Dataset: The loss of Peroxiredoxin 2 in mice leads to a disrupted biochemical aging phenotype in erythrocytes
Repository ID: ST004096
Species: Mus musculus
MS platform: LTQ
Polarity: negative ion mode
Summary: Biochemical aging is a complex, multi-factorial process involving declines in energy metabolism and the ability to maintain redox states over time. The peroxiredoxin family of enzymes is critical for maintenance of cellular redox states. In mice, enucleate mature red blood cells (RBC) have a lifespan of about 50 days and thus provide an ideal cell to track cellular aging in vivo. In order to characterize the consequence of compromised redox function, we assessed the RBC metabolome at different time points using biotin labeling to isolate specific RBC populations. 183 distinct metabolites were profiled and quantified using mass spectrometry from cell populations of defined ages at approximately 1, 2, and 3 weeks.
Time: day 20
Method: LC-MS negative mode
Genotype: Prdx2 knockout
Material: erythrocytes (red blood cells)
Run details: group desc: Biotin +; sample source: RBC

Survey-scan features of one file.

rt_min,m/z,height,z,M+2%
5.43,339.3,1.4e5,1,10
5.43,394.3,3.8e4,1,-
5.43,367.4,2.2e4,-,-
5.43,396.3,2.1e4,-,-
5.43,348.4,1.9e4,-,-
5.43,330.6,5.8e4,-,-
5.43,439.3,3.2e4,-,-
5.43,401.0,3.0e4,-,-
5.43,400.2,2.1e4,-,-
5.44,345.3,2.8e5,-,-
5.44,399.0,1.9e4,-,-
5.44,315.2,1.6e4,-,-
5.45,267.3,9.5e4,1,-
5.45,471.4,2.5e4,1,-
5.45,329.3,6.0e4,-,-
5.46,381.0,3.2e4,-,-
5.46,447.5,2.6e4,-,-
5.46,355.3,2.0e4,-,-
5.46,291.2,1.9e4,-,-
5.46,378.4,1.6e4,-,-
5.47,286.5,8.9e5,1,-
5.47,489.3,2.8e5,1,12
5.47,285.6,2.8e5,-,-
5.47,284.5,5.8e4,-,-
5.47,380.6,3.3e4,-,-
5.47,522.3,2.3e4,1,-
5.47,406.5,2.0e4,-,-
5.47,221.2,7.3e4,1,-
5.47,229.2,4.4e4,-,-
5.47,381.5,2.0e4,-,-
5.48,403.4,9.3e4,-,-
5.48,305.3,9.2e4,1,-
5.48,512.9,2.6e4,-,-
5.48,468.8,1.8e4,-,-
5.48,255.3,9.4e6,1,2
5.48,473.4,1.3e6,1,6
5.48,510.9,4.4e5,-,-
5.48,300.9,1.8e5,1,-
5.48,534.7,1.8e5,1,14
5.48,175.1,2.3e4,-,-
5.48,374.3,2.0e4,-,-
5.48,804.5,1.8e4,-,-
5.49,534.0,9.4e4,-,-
5.50,560.6,2.3e4,-,-
5.50,760.6,2.2e4,-,-
5.50,232.3,1.5e5,1,6
5.50,423.2,1.6e4,-,-
5.51,326.9,4.6e4,-,-
5.51,243.2,1.9e4,-,-
5.52,281.3,1.3e6,1,-
5.52,327.1,4.4e4,-,-
5.52,461.3,4.4e4,1,20
5.52,620.6,2.4e4,-,-
5.53,269.3,3.8e5,1,-
5.53,331.3,2.0e5,1,-
5.53,351.3,1.6e5,1,-
5.53,445.4,1.5e5,1,-
5.53,330.6,3.3e4,-,-
5.53,359.3,3.5e4,1,-
5.53,300.5,2.8e4,-,-
5.53,875.6,2.7e4,-,-
5.53,847.4,1.8e4,1,-
5.54,302.5,3.9e5,1,-
5.54,301.5,1.1e5,-,-
5.54,246.2,5.1e4,-,-
5.54,820.2,2.8e4,1,-
5.54,348.4,2.0e4,-,-
5.55,759.6,3.7e4,-,-
5.55,347.4,3.1e4,-,-
5.55,101.2,1.7e4,-,-
5.55,872.9,1.6e4,-,-
5.56,248.2,1.3e5,1,5
5.56,198.1,3.1e4,-,-
5.57,808.1,6.8e4,-,-
5.57,559.5,4.4e4,-,-
5.57,173.1,4.1e4,-,-
5.57,646.7,3.2e4,-,-
5.57,524.2,2.7e4,-,-
5.57,205.2,5.0e5,1,3
5.57,834.4,1.2e5,-,-
5.57,500.3,6.3e4,1,-
5.57,106.3,5.0e4,-,-
5.57,295.3,2.9e4,-,-
5.57,339.3,2.9e4,-,-
5.57,208.2,1.6e4,-,-
5.58,794.2,4.1e4,1,-
5.58,314.6,3.1e4,-,-
5.59,517.5,3.8e4,-,-
5.59,717.6,3.1e4,1,-
5.59,518.5,2.3e4,-,-
5.59,151.2,2.3e4,-,-
5.59,183.2,2.1e4,-,-
5.59,833.7,8.3e4,-,-
5.59,648.7,3.1e4,-,-
5.60,394.3,3.1e4,-,-
5.60,859.1,2.3e4,-,-
5.60,740.5,2.1e4,-,-
5.61,416.4,4.8e4,-,-
5.61,172.3,3.4e4,-,-
5.61,482.1,2.9e4,-,-
5.61,532.3,2.5e4,-,-
5.61,483.2,2.5e4,-,-
5.61,179.2,2.2e4,-,-
5.61,395.5,2.2e4,-,-
5.61,573.3,1.8e4,-,-
5.61,318.6,2.9e7,1,2
5.61,637.5,6.0e6,1,7
5.61,636.4,2.9e6,-,-
5.61,316.7,8.0e5,-,-
5.61,364.3,6.4e5,1,5
5.61,363.4,2.9e5,-,-
5.61,634.7,2.3e5,-,-
5.61,377.9,4.5e4,-,-
5.61,738.4,4.1e4,1,-
5.61,431.0,3.4e4,-,-
5.61,439.2,3.3e4,1,-
5.61,402.5,3.2e4,-,-
5.61,764.5,2.8e4,1,-
5.61,664.0,2.8e4,-,-
5.61,665.1,2.6e4,-,-
5.61,443.5,2.6e4,-,-
5.61,338.2,2.4e4,-,-
5.61,413.1,2.3e4,-,-
5.61,155.2,2.1e4,-,-
5.61,846.6,1.9e4,-,-
5.61,505.5,1.9e4,-,-
5.61,661.2,1.7e4,-,-
5.62,317.8,7.8e6,-,-
5.62,500.3,4.5e4,-,-
5.62,835.4,4.3e4,1,-
5.62,259.0,3.9e4,-,-
5.62,766.5,2.9e4,-,-
5.62,378.4,2.8e4,-,-
5.62,408.5,2.6e4,-,-
5.62,379.3,2.5e4,-,-
5.62,650.6,2.4e4,-,-
5.62,660.7,2.2e4,-,-
5.62,410.3,1.7e4,-,-
5.62,313.5,1.6e4,-,-
5.62,618.1,1.6e4,-,-
5.63,635.5,4.8e5,-,-
5.63,315.6,8.7e4,-,-
5.63,634.1,7.6e4,-,-
5.63,664.5,3.7e4,1,-
5.63,809.1,3.5e4,-,-
5.63,431.4,2.6e4,-,-
5.63,339.5,2.5e4,-,-
5.63,476.3,2.4e4,-,-
5.63,442.4,1.9e4,-,-
5.63,361.3,1.8e4,-,-
5.63,400.8,1.6e4,-,-
5.63,469.9,1.6e4,-,-
5.63,269.3,2.9e4,-,-
5.63,469.0,2.7e4,-,-
5.63,819.6,1.8e4,-,-
5.64,602.2,2.0e5,1,8
5.64,417.4,2.3e4,-,-
5.64,373.2,1.8e4,-,-
5.64,778.4,1.7e4,-,-
5.65,283.3,5.9e6,1,2
5.65,566.9,2.4e5,-,-
5.65,329.0,1.5e5,-,-
5.65,566.2,6.7e4,-,-
5.65,601.3,5.5e4,-,-
5.65,278.2,2.3e4,-,-
5.65,461.2,1.7e4,-,-
5.65,843.2,3.8e4,-,-
5.65,407.4,2.1e4,-,-
5.68,717.5,2.6e4,-,-
5.68,309.4,2.4e4,-,-
5.68,859.5,2.2e4,-,-
5.68,200.2,1.6e4,-,-
5.69,241.3,1.9e4,-,-
5.69,496.9,5.1e4,1,-
5.69,528.2,2.3e4,-,-
5.69,786.4,1.6e4,-,-
5.70,856.0,1.7e5,1,-
5.70,842.1,7.4e4,-,-
5.70,496.3,3.6e4,-,-
5.70,453.4,3.2e4,1,18
5.70,794.4,1.6e4,1,-
5.71,886.5,2.7e4,-,-
5.72,333.4,3.2e4,-,-
5.72,858.1,2.6e4,-,-
5.73,219.2,1.9e5,1,-
5.73,355.2,3.2e4,1,-
5.73,334.6,2.7e4,1,10
5.73,478.3,1.8e4,-,-
5.75,404.4,3.3e4,-,-
5.75,788.5,2.1e4,-,-
5.75,528.3,1.8e4,-,-
5.75,861.3,1.7e4,-,-
5.76,293.2,2.7e4,1,-
5.76,620.6,3.7e4,-,-
5.76,717.6,2.9e4,-,-
5.76,627.3,2.1e4,1,-
5.77,789.5,3.4e4,-,-
5.77,887.2,2.9e4,1,-
5.77,838.5,2.1e4,1,-
5.78,245.2,3.4e4,1,-
5.78,443.2,2.7e4,1,-
5.78,810.4,2.3e5,1,16
5.78,332.4,5.0e4,-,-
5.78,763.1,3.1e4,-,-
5.78,776.5,2.2e4,-,-
5.79,329.3,2.2e4,-,-
5.80,346.4,8.1e4,-,-
5.80,478.3,3.2e4,1,-
5.80,764.2,1.8e4,-,-
5.80,621.7,1.6e4,-,-
5.81,331.3,1.8e5,-,-
5.81,777.0,5.0e4,1,-
5.81,762.6,1.9e4,-,-
5.81,872.9,1.8e4,-,-
5.81,774.8,1.6e4,1,-
5.82,710.9,7.3e4,1,-
5.84,646.7,3.9e4,-,-
5.84,183.2,2.7e4,-,-
5.84,858.8,2.5e4,1,-
5.84,403.4,8.2e4,-,-
5.84,328.8,1.9e4,-,-
5.86,350.6,7.5e4,1,-
5.86,349.6,2.1e4,-,-
5.86,459.5,1.9e4,-,-
5.87,185.1,3.7e4,-,-
5.87,649.7,2.2e4,-,-
5.87,329.3,2.1e4,-,-
5.88,777.3,2.1e4,-,-
5.88,124.1,6.3e4,-,-
5.88,836.4,2.0e4,1,-
5.89,886.6,9.8e4,-,-
5.90,311.3,1.1e5,1,-
5.90,718.6,2.1e4,-,-
5.91,885.6,1.5e5,-,-
5.91,887.6,4.4e4,-,-
5.91,786.4,2.8e4,-,-
5.91,167.1,1.8e4,-,-
5.93,860.3,1.7e4,-,-
5.94,347.4,2.6e4,-,-
5.94,759.6,4.2e4,-,-
5.94,875.6,3.4e4,-,-
5.94,787.5,2.1e4,-,-
5.96,367.4,2.6e4,-,-
5.99,762.6,2.1e4,-,-
5.99,845.4,2.1e4,-,-
5.99,876.6,1.8e4,-,-
5.99,186.1,4.2e4,-,-
6.00,173.0,5.4e4,-,-
6.00,339.3,2.8e4,1,17
6.00,761.6,1.8e4,-,-
6.01,480.3,9.9e4,1,9
6.01,570.0,2.2e4,1,-
6.01,556.0,2.0e4,1,-
6.02,106.4,5.1e4,-,-
6.02,647.7,2.5e4,-,-
6.03,859.2,2.3e4,-,-
6.03,791.5,1.9e4,-,-
6.03,211.1,1.9e4,-,-
6.03,559.5,5.1e4,-,-
6.04,831.7,2.5e5,-,-
6.04,517.5,5.0e4,-,-
6.05,760.6,2.8e4,-,-
6.05,345.4,3.0e5,-,-
6.05,446.5,6.1e4,-,-
6.05,648.7,4.2e4,-,-
6.05,790.6,2.7e4,-,-
6.05,328.7,1.6e4,-,-
6.06,833.3,1.6e5,-,-
6.07,149.2,2.2e4,-,-
6.07,834.9,2.5e4,-,-
6.08,873.6,8.0e4,-,-
6.08,634.7,1.7e4,-,-
6.09,135.1,2.6e4,-,-
6.09,165.1,1.0e5,-,-
6.09,396.9,2.2e4,-,-
6.09,561.6,1.8e4,-,-
6.09,804.6,1.6e4,-,-
6.10,372.7,2.0e4,-,-
6.11,831.1,4.9e4,-,-
6.11,560.6,2.8e4,-,-
6.11,763.8,2.4e4,-,-
6.12,802.4,2.1e4,1,-
6.13,833.1,2.1e5,-,-
6.13,764.5,8.3e4,1,-
6.13,518.5,2.3e4,-,-
6.13,662.7,1.6e4,-,-
6.14,831.6,1.8e5,-,-
6.14,184.1,3.8e4,-,-
6.15,832.1,4.0e5,-,-
6.15,861.7,1.8e4,-,-
6.16,164.1,3.8e4,-,-
6.17,818.2,1.4e5,-,-
6.17,465.4,6.1e4,1,14
6.17,526.7,1.6e4,-,-
6.19,819.2,6.3e4,1,-
6.21,834.2,5.4e4,-,-
6.21,406.7,1.7e4,-,-
6.22,808.1,1.9e4,1,-
6.22,119.1,1.7e4,-,-
6.24,854.4,1.9e5,1,21
6.24,794.0,1.9e4,-,-
6.25,409.4,1.5e5,1,8
6.25,874.6,5.4e4,-,-
6.25,817.5,2.0e4,-,-
6.27,166.1,5.0e4,-,-
6.27,146.1,2.1e4,-,-
6.28,425.3,1.8e4,1,20
6.30,159.1,3.6e4,-,-
6.30,228.9,2.6e4,-,-
6.30,145.0,1.5e5,-,-
6.31,161.1,2.3e4,-,-
6.32,228.3,1.7e4,-,-
6.35,243.1,2.0e4,-,-
6.35,137.1,1.7e4,-,-
6.39,133.2,9.0e4,-,-
6.39,134.2,2.0e4,-,-
6.46,103.2,3.6e4,-,-
6.46,102.2,3.2e4,-,-
7.07,103.2,2.9e4,-,-
7.07,102.3,2.6e4,-,-
